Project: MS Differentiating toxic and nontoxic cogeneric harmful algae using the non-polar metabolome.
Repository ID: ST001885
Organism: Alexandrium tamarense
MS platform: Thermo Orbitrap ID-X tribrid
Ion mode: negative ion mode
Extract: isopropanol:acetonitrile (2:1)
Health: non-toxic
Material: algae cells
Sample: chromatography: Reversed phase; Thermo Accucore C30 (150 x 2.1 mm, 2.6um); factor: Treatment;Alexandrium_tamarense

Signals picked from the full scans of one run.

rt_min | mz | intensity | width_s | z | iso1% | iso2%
2.86 | 821.138 | 1.8e5 | 5 | - | - | -
2.86 | 826.375 | 1.6e5 | 5 | - | - | -
2.86 | 800.883 | 1.5e5 | 5 | - | - | -
2.87 | 926.467 | 1.0e5 | 6 | - | - | -
2.88 | 1962.129 | 6.2e5 | 4 | 1 | 130 | 80
2.88 | 1535.957 | 5.8e5 | 3 | 1 | 76 | 46
2.88 | 1726.041 | 4.7e5 | 6 | 1 | 137 | 65
2.88 | 806.916 | 3.6e5 | 5 | - | - | -
2.88 | 820.124 | 3.3e5 | 5 | - | - | -
2.88 | 591.449 | 2.0e5 | 4 | - | - | -
2.88 | 203.497 | 1.5e5 | 4 | - | - | -
2.88 | 783.505 | 1.4e5 | 6 | - | - | -
2.88 | 1850.886 | 1.2e5 | 9 | - | - | -
2.88 | 1572.939 | 1.2e5 | 4 | - | - | -
2.88 | 699.423 | 1.2e5 | 6 | - | - | -
2.89 | 173.435 | 5.0e5 | 5 | - | - | -
2.89 | 958.562 | 3.8e5 | 4 | - | - | -
2.89 | 590.446 | 3.2e5 | 6 | - | - | -
2.89 | 994.539 | 3.1e5 | 6 | 1 | 60 | 43
2.89 | 868.486 | 2.6e5 | 6 | 1 | 65 | -
2.89 | 1918.129 | 2.3e5 | 5 | - | - | -
2.89 | 728.458 | 2.1e5 | 7 | - | - | -
2.89 | 807.908 | 1.9e5 | 4 | - | - | -
2.89 | 275.202 | 1.7e5 | 5 | - | - | -
2.89 | 1784.020 | 1.3e5 | 7 | - | - | -
2.90 | 680.510 | 5.7e5 | 3 | 1 | 43 | -
2.90 | 911.499 | 5.2e5 | 4 | 1 | 51 | -
2.90 | 1071.552 | 4.5e5 | 7 | 1 | 80 | -
2.90 | 723.436 | 4.1e5 | 6 | 1 | 49 | 34
2.90 | 818.494 | 3.7e5 | 5 | - | - | -
2.90 | 505.333 | 3.0e5 | 7 | 1 | 52 | -
2.90 | 459.327 | 2.5e5 | 5 | - | - | -
2.90 | 682.490 | 2.5e5 | 5 | - | - | -
2.90 | 724.501 | 2.3e5 | 5 | - | - | -
2.90 | 768.466 | 2.2e5 | 6 | - | - | -
2.90 | 925.463 | 1.9e5 | 6 | - | - | -
2.90 | 741.434 | 1.5e5 | 2 | - | - | -
2.90 | 642.420 | 1.4e5 | 6 | - | - | -
2.90 | 655.396 | 1.2e5 | 7 | - | - | -
2.91 | 580.339 | 5.9e5 | 3 | 1 | 36 | -
2.91 | 443.248 | 3.1e5 | 4 | - | - | -
2.91 | 841.474 | 2.6e5 | 6 | 1 | 74 | -
2.91 | 663.365 | 2.3e5 | 2 | - | - | -
2.91 | 703.456 | 2.0e5 | 6 | - | - | -
2.91 | 1117.543 | 1.8e5 | 6 | - | - | -
2.91 | 945.480 | 1.4e5 | 6 | - | - | -
2.91 | 711.459 | 1.3e5 | 3 | - | - | -
2.91 | 762.517 | 1.2e5 | 6 | - | - | -
2.91 | 803.198 | 6.2e5 | 3 | 1 | 70 | 55
2.91 | 665.381 | 5.3e5 | 3 | - | - | -
2.91 | 679.396 | 3.7e5 | 4 | 1 | 63 | -
2.91 | 847.521 | 3.3e5 | 2 | - | - | -
2.91 | 839.476 | 1.5e5 | 3 | - | - | -
2.91 | 831.526 | 1.4e5 | 2 | - | - | -
2.91 | 818.459 | 1.4e5 | 3 | - | - | -
2.91 | 725.490 | 1.3e5 | 5 | - | - | -
2.92 | 860.590 | 6.1e5 | 11 | - | - | -
2.92 | 639.448 | 4.0e5 | 4 | 1 | 52 | -
2.92 | 950.601 | 3.2e5 | 3 | 1 | 43 | -
2.92 | 462.359 | 2.6e5 | 6 | 1 | 34 | -
2.92 | 1633.046 | 2.6e5 | 3 | 1 | 92 | -
2.92 | 239.060 | 2.1e5 | 3 | - | - | -
2.92 | 769.466 | 2.0e5 | 8 | - | - | -
2.92 | 833.484 | 1.8e5 | 3 | 1 | 75 | -
2.92 | 1749.051 | 1.6e5 | 2 | - | - | -
2.92 | 1162.920 | 1.2e5 | 13 | - | - | -
2.92 | 663.447 | 1.1e5 | 3 | - | - | -
2.92 | 1823.127 | 1.0e5 | 2 | 1 | 100 | -
2.92 | 505.011 | 9.9e4 | 8 | - | - | -
2.93 | 487.395 | 4.1e5 | 3 | - | - | -
2.93 | 987.549 | 1.4e5 | 4 | - | - | -
2.93 | 789.537 | 1.1e5 | 3 | - | - | -
2.93 | 785.485 | 1.1e5 | 5 | - | - | -
2.93 | 721.469 | 1.0e5 | 4 | - | - | -
2.93 | 777.479 | 9.7e4 | 4 | - | - | -
2.94 | 772.491 | 3.6e5 | 3 | - | - | -
2.94 | 898.626 | 2.9e5 | 3 | 1 | 52 | -
2.94 | 770.543 | 2.8e5 | 4 | 1 | 43 | -
2.94 | 678.495 | 2.8e5 | 4 | 1 | 34 | -
2.94 | 887.499 | 2.8e5 | 5 | 1 | 41 | -
2.94 | 1262.913 | 2.0e5 | 5 | - | - | -
2.94 | 825.416 | 1.7e5 | 2 | - | - | -
2.94 | 355.285 | 1.6e5 | 4 | - | - | -
2.94 | 838.530 | 1.4e5 | 2 | - | - | -
2.94 | 999.536 | 1.4e5 | 4 | 1 | 59 | -
2.94 | 601.386 | 1.3e5 | 4 | - | - | -
2.94 | 932.551 | 1.3e5 | 3 | - | - | -
2.94 | 1047.552 | 1.2e5 | 3 | - | - | -
2.94 | 871.406 | 1.1e5 | 2 | - | - | -
2.94 | 710.503 | 1.0e5 | 2 | - | - | -
2.95 | 781.752 | 2.6e5 | 3 | - | - | -
2.95 | 527.353 | 2.3e5 | 3 | - | - | -
2.95 | 1002.689 | 1.5e5 | 4 | - | - | -
2.95 | 491.342 | 1.1e5 | 4 | - | - | -
2.95 | 851.514 | 1.0e5 | 4 | - | - | -
2.95 | 746.414 | 1.0e5 | 3 | - | - | -
2.96 | 764.532 | 3.7e5 | 3 | 1 | 40 | -
2.96 | 664.479 | 3.1e5 | 4 | 1 | 34 | -
2.96 | 403.346 | 2.7e5 | 3 | - | - | -
2.96 | 465.432 | 2.5e5 | 4 | - | - | -
2.96 | 1212.916 | 2.1e5 | 6 | - | - | -
2.96 | 481.363 | 2.1e5 | 3 | - | - | -
2.96 | 299.099 | 2.1e5 | 6 | - | - | -
2.96 | 895.590 | 2.0e5 | 3 | 1 | 52 | -
2.96 | 778.457 | 1.7e5 | 3 | - | - | -
2.96 | 1003.692 | 1.6e5 | 3 | - | - | -
2.96 | 159.975 | 1.4e5 | 3 | - | - | -
2.96 | 877.567 | 1.4e5 | 2 | - | - | -
2.96 | 705.429 | 1.4e5 | 3 | - | - | -
2.96 | 1062.926 | 1.4e5 | 17 | - | - | -
2.96 | 748.498 | 1.3e5 | 5 | - | - | -
2.96 | 453.359 | 1.3e5 | 3 | - | - | -
2.96 | 466.435 | 1.2e5 | 2 | - | - | -
2.96 | 259.002 | 1.1e5 | 5 | - | - | -
2.96 | 276.992 | 1.0e5 | 3 | - | - | -
2.96 | 760.514 | 9.8e4 | 4 | - | - | -
2.97 | 806.564 | 4.6e5 | 3 | 1 | 53 | -
2.97 | 883.483 | 3.7e5 | 2 | 1 | 49 | -
2.97 | 623.453 | 3.2e5 | 4 | 1 | 50 | -
2.97 | 837.585 | 2.5e5 | 4 | 1 | 52 | -
2.97 | 1000.556 | 1.6e5 | 7 | - | - | -
2.97 | 787.522 | 1.5e5 | 4 | - | - | -
2.97 | 867.559 | 1.5e5 | 3 | - | - | -
2.97 | 794.486 | 1.4e5 | 6 | - | - | -
2.97 | 894.551 | 1.3e5 | 8 | - | - | -
2.97 | 732.467 | 1.3e5 | 3 | - | - | -
2.97 | 805.467 | 1.3e5 | 2 | 1 | 65 | -
2.97 | 793.454 | 1.0e5 | 5 | 1 | 51 | -
2.98 | 814.548 | 4.0e5 | 5 | 1 | 49 | -
2.98 | 667.396 | 2.6e5 | 3 | 1 | 61 | -
2.98 | 1050.689 | 1.7e5 | 4 | 1 | 63 | -
2.98 | 770.468 | 1.5e5 | 2 | - | - | -
2.98 | 1362.907 | 1.1e5 | 5 | - | - | -
2.98 | 1209.664 | 1.0e5 | 4 | - | - | -
2.99 | 696.505 | 4.1e5 | 4 | 1 | 51 | -
2.99 | 856.485 | 2.6e5 | 4 | 1 | 64 | -
2.99 | 827.496 | 2.5e5 | 4 | - | - | -
2.99 | 1609.992 | 2.5e5 | 3 | 1 | 99 | -
2.99 | 776.532 | 1.7e5 | 2 | - | - | -
2.99 | 495.443 | 1.3e5 | 4 | - | - | -
2.99 | 686.477 | 1.1e5 | 3 | - | - | -
3.00 | 793.489 | 2.6e5 | 3 | 1 | 64 | 28
3.00 | 926.601 | 2.0e5 | 3 | 1 | 60 | -
3.00 | 618.458 | 1.9e5 | 5 | - | - | -
3.00 | 832.615 | 1.4e5 | 3 | - | - | -
3.00 | 668.510 | 1.4e5 | 4 | - | - | -
3.00 | 862.596 | 1.3e5 | 6 | - | - | -
3.00 | 846.460 | 1.2e5 | 3 | - | - | -
3.00 | 461.364 | 1.1e5 | 2 | - | - | -
3.01 | 695.510 | 3.7e5 | 6 | 1 | 35 | 57
3.01 | 793.475 | 1.7e5 | 2 | - | - | -
3.01 | 1587.987 | 1.2e5 | 3 | 1 | 123 | -
3.01 | 1824.076 | 1.1e5 | 3 | - | - | -
3.01 | 1607.979 | 1.0e5 | 5 | - | - | -
3.02 | 796.559 | 3.6e5 | 5 | 1 | 66 | -
3.02 | 346.177 | 2.9e5 | 3 | - | - | -
3.02 | 1776.005 | 2.3e5 | 3 | 1 | 64 | 63
3.02 | 828.518 | 2.1e5 | 4 | 1 | 65 | -
3.02 | 941.516 | 2.0e5 | 3 | - | - | -
3.02 | 1676.979 | 1.7e5 | 2 | - | - | -
3.02 | 827.537 | 1.3e5 | 3 | - | - | -
3.02 | 866.495 | 1.2e5 | 4 | 1 | 87 | -
3.02 | 535.474 | 1.1e5 | 4 | - | - | -
3.02 | 301.217 | 1.1e5 | 3 | - | - | -
3.02 | 897.570 | 1.1e5 | 5 | - | - | -
3.02 | 461.343 | 1.1e5 | 3 | - | - | -
3.02 | 231.932 | 1.0e5 | 6 | - | - | -
3.03 | 741.495 | 1.7e5 | 4 | 1 | 47 | -
3.03 | 1052.536 | 1.0e5 | 4 | - | - | -
3.03 | 940.513 | 5.0e5 | 4 | 1 | 38 | -
3.03 | 195.811 | 4.7e5 | 3 | - | - | -
3.03 | 199.805 | 2.7e5 | 3 | - | - | -
3.03 | 883.627 | 1.7e5 | 5 | 1 | 56 | -
3.03 | 517.267 | 1.5e5 | 3 | - | - | -
3.03 | 905.471 | 1.3e5 | 6 | 1 | 68 | -
3.04 | 1051.255 | 3.1e5 | 3 | 1 | 42 | -
3.04 | 1771.112 | 2.5e5 | 3 | 1 | 127 | 82
3.04 | 702.443 | 2.2e5 | 4 | 1 | 56 | -
3.04 | 1005.503 | 1.7e5 | 4 | 1 | 67 | -
3.04 | 735.469 | 1.6e5 | 4 | - | - | -
3.04 | 1871.140 | 1.2e5 | 2 | - | - | -
3.05 | 1312.910 | 1.4e5 | 13 | - | - | -
3.05 | 1869.135 | 1.1e5 | 2 | - | - | -
3.05 | 327.233 | 9.9e4 | 11 | - | - | -
3.06 | 846.573 | 6.6e5 | 4 | 1 | 53 | 16
3.06 | 487.020 | 1.0e5 | 10 | - | - | -
3.07 | 764.436 | 4.1e5 | 3 | 1 | 48 | -
3.07 | 573.319 | 2.3e5 | 2 | - | - | -
3.07 | 931.689 | 2.0e5 | 4 | 1 | 70 | -
3.07 | 671.428 | 1.7e5 | 3 | 1 | 36 | -
3.07 | 883.522 | 1.5e5 | 3 | - | - | -
3.07 | 958.567 | 1.3e5 | 2 | - | - | -
3.07 | 226.995 | 1.0e5 | 12 | - | - | -
3.07 | 619.309 | 1.0e5 | 3 | - | - | -
3.07 | 459.327 | 1.0e5 | 5 | - | - | -
3.08 | 781.478 | 4.2e5 | 4 | 1 | 66 | -
3.08 | 832.513 | 3.9e5 | 3 | 1 | 58 | -
3.08 | 883.483 | 3.6e5 | 4 | 1 | 56 | -
3.08 | 791.496 | 3.1e5 | 3 | 1 | 43 | -
3.08 | 848.505 | 2.2e5 | 4 | 1 | 82 | -
3.08 | 725.439 | 2.0e5 | 3 | - | - | -
3.08 | 832.476 | 1.9e5 | 4 | - | - | -
3.08 | 663.401 | 1.8e5 | 3 | 1 | 62 | -
3.08 | 727.454 | 1.4e5 | 3 | - | - | -
3.08 | 881.575 | 1.3e5 | 6 | 1 | 44 | -
3.08 | 785.485 | 1.2e5 | 5 | - | - | -
3.08 | 771.443 | 1.2e5 | 2 | - | - | -
3.08 | 621.390 | 1.1e5 | 2 | - | - | -
3.08 | 1001.560 | 1.1e5 | 7 | - | - | -
3.09 | 704.495 | 4.6e5 | 5 | 1 | 42 | -
3.09 | 695.428 | 2.4e5 | 3 | 1 | 30 | -
3.09 | 667.396 | 2.0e5 | 3 | 1 | 53 | -
3.09 | 1016.551 | 2.0e5 | 4 | 1 | 43 | -
3.09 | 792.473 | 2.0e5 | 3 | - | - | -
3.09 | 859.546 | 2.0e5 | 3 | 1 | 41 | -
3.09 | 668.466 | 1.9e5 | 2 | - | - | -
3.09 | 814.531 | 1.7e5 | 2 | - | - | -
3.09 | 159.975 | 1.6e5 | 2 | - | - | -
3.09 | 804.481 | 1.6e5 | 4 | 1 | 62 | -
3.09 | 951.550 | 1.4e5 | 4 | 1 | 85 | -
3.09 | 405.016 | 1.3e5 | 8 | - | - | -
3.09 | 669.412 | 1.2e5 | 3 | - | - | -
3.09 | 753.471 | 1.1e5 | 7 | - | - | -
3.09 | 921.539 | 1.1e5 | 3 | - | - | -
3.09 | 673.408 | 1.1e5 | 4 | - | - | -
3.09 | 985.482 | 1.0e5 | 2 | - | - | -
3.09 | 502.355 | 1.0e5 | 4 | - | - | -
3.09 | 965.529 | 9.8e4 | 6 | 1 | 70 | -
3.10 | 855.595 | 3.7e5 | 4 | 1 | 44 | -
3.10 | 669.404 | 3.6e5 | 4 | 1 | 45 | -
3.10 | 1687.092 | 2.0e5 | 3 | 1 | 85 | 61
3.10 | 1612.007 | 1.8e5 | 4 | 1 | 69 | -
3.10 | 979.544 | 1.4e5 | 3 | 1 | 90 | -
3.10 | 384.189 | 1.4e5 | 3 | - | - | -
3.10 | 772.454 | 1.3e5 | 2 | - | - | -
3.10 | 929.473 | 1.2e5 | 3 | 1 | 62 | -
3.10 | 1032.546 | 1.2e5 | 3 | 1 | 79 | -
3.10 | 367.241 | 1.2e5 | 3 | - | - | -
3.10 | 455.014 | 1.1e5 | 11 | - | - | -
3.10 | 663.448 | 1.0e5 | 7 | - | - | -
3.10 | 273.017 | 1.0e5 | 7 | - | - | -
3.11 | 858.501 | 6.0e5 | 3 | 1 | 59 | 34
3.11 | 760.454 | 4.5e5 | 4 | 1 | 55 | -
3.11 | 896.517 | 2.8e5 | 3 | 1 | 66 | -
3.11 | 283.265 | 2.4e5 | 4 | - | - | -
3.11 | 786.471 | 2.1e5 | 3 | - | - | -
3.11 | 669.452 | 1.6e5 | 4 | - | - | -
3.11 | 953.494 | 1.6e5 | 3 | - | - | -
3.11 | 674.429 | 9.6e4 | 3 | - | - | -
3.12 | 897.643 | 3.3e5 | 4 | 1 | 49 | -
3.12 | 969.524 | 2.2e5 | 4 | 1 | 84 | 35
3.12 | 795.505 | 1.9e5 | 3 | - | - | -
3.12 | 744.460 | 1.8e5 | 3 | - | - | -
3.12 | 1593.018 | 1.6e5 | 3 | - | - | -
3.12 | 291.008 | 1.3e5 | 9 | - | - | -
3.12 | 308.998 | 1.3e5 | 15 | - | - | -
3.12 | 664.479 | 1.0e5 | 6 | - | - | -
3.13 | 739.454 | 6.6e5 | 3 | 1 | 44 | 11
3.13 | 1253.773 | 2.7e5 | 3 | 1 | 86 | 39
3.13 | 830.498 | 2.3e5 | 4 | 1 | 42 | -
3.13 | 987.550 | 2.1e5 | 3 | 1 | 58 | -
3.13 | 987.535 | 1.7e5 | 3 | 1 | 80 | -
3.13 | 670.458 | 1.4e5 | 4 | - | - | -
3.13 | 700.492 | 1.4e5 | 7 | - | - | -
3.13 | 834.607 | 1.2e5 | 3 | - | - | -
3.13 | 878.518 | 1.2e5 | 5 | - | - | -
3.13 | 811.501 | 1.1e5 | 5 | - | - | -
3.13 | 973.511 | 1.1e5 | 3 | - | - | -
3.14 | 696.542 | 2.6e5 | 6 | 1 | 52 | -
3.14 | 1663.092 | 2.3e5 | 3 | 1 | 118 | 102
3.14 | 829.512 | 1.5e5 | 3 | 1 | 42 | 63
3.14 | 1003.530 | 1.4e5 | 5 | 1 | 96 | -
3.14 | 776.486 | 1.4e5 | 3 | - | - | -
3.14 | 762.460 | 1.0e5 | 4 | - | - | -
3.14 | 1588.064 | 1.0e5 | 4 | - | - | -
3.14 | 1611.001 | 9.7e4 | 3 | - | - | -
3.15 | 741.472 | 2.5e5 | 4 | 1 | 51 | -
3.15 | 1084.630 | 1.3e5 | 5 | 1 | 48 | -
3.15 | 703.456 | 1.3e5 | 7 | - | - | -
3.15 | 823.570 | 1.1e5 | 2 | - | - | -
3.16 | 1559.981 | 6.6e5 | 3 | 1 | 104 | 52
3.16 | 768.527 | 3.1e5 | 5 | 1 | 63 | -
3.16 | 789.495 | 2.9e5 | 3 | 1 | 68 | -
3.16 | 615.463 | 2.9e5 | 4 | 1 | 41 | -
3.16 | 1055.595 | 2.7e5 | 4 | 1 | 82 | 19
3.16 | 812.468 | 2.6e5 | 2 | - | - | -
3.16 | 673.468 | 2.3e5 | 11 | 1 | 39 | -
3.16 | 769.464 | 1.9e5 | 5 | - | - | -
3.16 | 1585.049 | 1.9e5 | 3 | 1 | 91 | -
3.16 | 1595.054 | 1.7e5 | 3 | 1 | 124 | -
3.16 | 920.647 | 1.5e5 | 5 | 1 | 74 | -
3.17 | 649.411 | 6.6e5 | 3 | 1 | 46 | -
3.17 | 693.418 | 5.1e5 | 3 | 1 | 36 | -
3.17 | 879.503 | 4.5e5 | 3 | 1 | 48 | 18
3.17 | 409.311 | 3.8e5 | 3 | 1 | 25 | -
3.17 | 1131.667 | 2.7e5 | 3 | 1 | 70 | -
3.17 | 885.538 | 2.5e5 | 3 | 1 | 56 | 57
3.17 | 728.459 | 2.3e5 | 4 | 1 | 46 | -
3.17 | 680.510 | 1.8e5 | 4 | - | - | -
3.17 | 985.519 | 1.6e5 | 3 | 1 | 68 | -
3.17 | 741.495 | 1.6e5 | 5 | - | - | -
3.17 | 231.932 | 1.5e5 | 3 | - | - | -
3.17 | 717.495 | 1.0e5 | 7 | - | - | -
3.17 | 911.585 | 9.7e4 | 3 | - | - | -
3.18 | 1527.943 | 5.0e5 | 3 | 1 | 74 | 42
3.18 | 831.455 | 4.2e5 | 4 | 1 | 53 | -
3.18 | 950.529 | 2.7e5 | 3 | 1 | 73 | -
3.18 | 711.505 | 1.4e5 | 6 | 1 | 40 | -
3.18 | 914.579 | 1.3e5 | 4 | 1 | 65 | -
3.18 | 665.463 | 1.2e5 | 5 | 1 | 48 | -
3.18 | 1614.025 | 1.2e5 | 2 | - | - | -
3.18 | 692.421 | 1.1e5 | 3 | - | - | -
3.19 | 807.483 | 4.6e5 | 3 | 1 | 47 | 28
3.19 | 666.495 | 3.7e5 | 4 | 1 | 35 | -
3.19 | 1590.026 | 2.2e5 | 2 | 1 | 109 | -
3.19 | 595.412 | 1.7e5 | 7 | - | - | -
3.19 | 888.535 | 1.4e5 | 5 | - | - | -
3.19 | 847.521 | 1.3e5 | 4 | - | - | -
3.19 | 790.487 | 1.0e5 | 2 | - | - | -
3.20 | 1143.633 | 5.0e5 | 3 | 1 | 54 | 25
3.20 | 931.489 | 2.8e5 | 2 | - | - | -
3.20 | 858.574 | 2.1e5 | 3 | 1 | 72 | -
3.20 | 239.060 | 1.8e5 | 4 | - | - | -
3.20 | 981.580 | 1.3e5 | 2 | - | - | -
3.20 | 156.066 | 1.0e5 | 36 | - | - | -
3.20 | 874.605 | 9.7e4 | 6 | 1 | 58 | -
3.21 | 885.499 | 6.4e5 | 3 | 1 | 51 | 12
3.21 | 1635.065 | 4.3e5 | 3 | 1 | 94 | 73
3.21 | 816.481 | 3.6e5 | 3 | - | - | -
3.22 | 1916.206 | 1.0e5 | 2 | 1 | 66 | -
3.22 | 800.486 | 9.9e4 | 3 | 1 | 48 | -
3.23 | 906.567 | 6.2e5 | 4 | 1 | 50 | 33
3.23 | 832.512 | 2.5e5 | 3 | 1 | 55 | -
3.23 | 1065.271 | 1.9e5 | 4 | - | - | -
3.23 | 857.562 | 1.5e5 | 4 | - | - | -
3.24 | 788.486 | 2.9e5 | 4 | - | - | -
3.24 | 869.612 | 2.3e5 | 4 | - | - | -
3.25 | 984.583 | 5.1e5 | 4 | 1 | 62 | 30
3.25 | 459.327 | 2.2e5 | 3 | 1 | 33 | -
3.25 | 505.333 | 1.3e5 | 3 | - | - | -
3.26 | 856.564 | 1.6e5 | 4 | 1 | 48 | -
3.26 | 818.496 | 6.0e5 | 4 | 1 | 37 | 10
3.27 | 772.491 | 2.1e5 | 4 | - | - | -
3.28 | 757.546 | 1.2e5 | 7 | - | - | -
3.29 | 791.488 | 2.5e5 | 4 | 1 | 42 | -
3.29 | 1639.093 | 1.9e5 | 3 | 1 | 115 | -
3.29 | 756.528 | 1.7e5 | 4 | 1 | 52 | -
3.29 | 691.456 | 1.3e5 | 5 | - | - | -
3.29 | 823.245 | 1.2e5 | 5 | - | - | -
3.29 | 753.471 | 1.1e5 | 6 | - | - | -
3.29 | 757.526 | 9.9e4 | 4 | - | - | -
3.31 | 1422.993 | 2.6e5 | 3 | 1 | 108 | 47
3.31 | 756.542 | 2.6e5 | 5 | - | - | -
3.31 | 808.533 | 2.3e5 | 5 | 1 | 51 | -
3.31 | 790.548 | 1.4e5 | 6 | 1 | 56 | -
3.31 | 609.427 | 1.4e5 | 4 | 1 | 43 | -
3.31 | 650.500 | 1.4e5 | 3 | 1 | 39 | -
3.31 | 809.963 | 1.1e5 | 4 | - | - | -
3.32 | 807.539 | 3.6e5 | 6 | 1 | 26 | -
3.32 | 760.558 | 1.7e5 | 4 | 1 | 49 | -
3.32 | 1000.537 | 1.3e5 | 7 | - | - | -
3.32 | 1656.118 | 1.1e5 | 4 | 1 | 106 | 59
3.32 | 1488.099 | 9.6e4 | 4 | 1 | 85 | -
3.33 | 549.433 | 2.3e5 | 3 | 1 | 36 | -
3.33 | 695.434 | 1.8e5 | 4 | 1 | 34 | -
3.33 | 341.004 | 1.1e5 | 12 | - | - | -
3.33 | 323.013 | 9.9e4 | 13 | - | - | -
3.34 | 789.483 | 3.8e5 | 4 | 1 | 62 | -
3.34 | 779.487 | 1.9e5 | 4 | 1 | 51 | -
3.34 | 1539.061 | 1.1e5 | 4 | 1 | 92 | -
3.35 | 625.422 | 2.1e5 | 5 | 1 | 30 | -
3.35 | 1587.064 | 1.2e5 | 2 | - | - | -
3.35 | 1030.567 | 1.2e5 | 3 | 1 | 51 | -
3.35 | 756.531 | 1.1e5 | 3 | - | - | -
3.36 | 813.480 | 5.2e5 | 2 | 1 | 56 | -
3.36 | 811.464 | 4.1e5 | 2 | 1 | 41 | -
3.36 | 985.519 | 2.3e5 | 7 | 1 | 80 | -
3.36 | 860.590 | 1.9e5 | 4 | - | - | -
3.36 | 975.533 | 1.8e5 | 2 | - | - | -
3.36 | 276.992 | 1.1e5 | 7 | - | - | -
3.36 | 259.002 | 1.1e5 | 9 | - | - | -
3.36 | 1003.564 | 1.0e5 | 2 | - | - | -
3.36 | 821.553 | 9.6e4 | 4 | - | - | -
3.37 | 955.564 | 5.7e5 | 4 | 1 | 59 | 18
3.37 | 718.511 | 5.5e5 | 4 | 1 | 50 | 12
3.37 | 1559.066 | 3.6e5 | 3 | 1 | 99 | 50
3.37 | 670.482 | 1.0e5 | 2 | - | - | -
3.37 | 355.019 | 1.0e5 | 9 | - | - | -
3.38 | 667.479 | 4.8e5 | 5 | 1 | 47 | 13
3.38 | 999.534 | 1.6e5 | 6 | - | - | -
3.38 | 880.595 | 1.6e5 | 4 | 1 | 64 | -
3.38 | 345.104 | 1.0e5 | 8 | - | - | -
3.38 | 755.487 | 9.8e4 | 3 | 1 | 52 | -
3.38 | 1001.514 | 2.5e5 | 4 | 1 | 76 | -
3.38 | 874.605 | 1.1e5 | 6 | - | - | -
3.39 | 1095.633 | 4.9e5 | 4 | 1 | 50 | 18
3.39 | 981.580 | 4.3e5 | 4 | 1 | 62 | 20
3.39 | 887.426 | 1.9e5 | 4 | 1 | 58 | -
3.39 | 823.477 | 1.8e5 | 4 | 1 | 50 | 35
3.39 | 890.600 | 1.8e5 | 4 | 1 | 59 | -
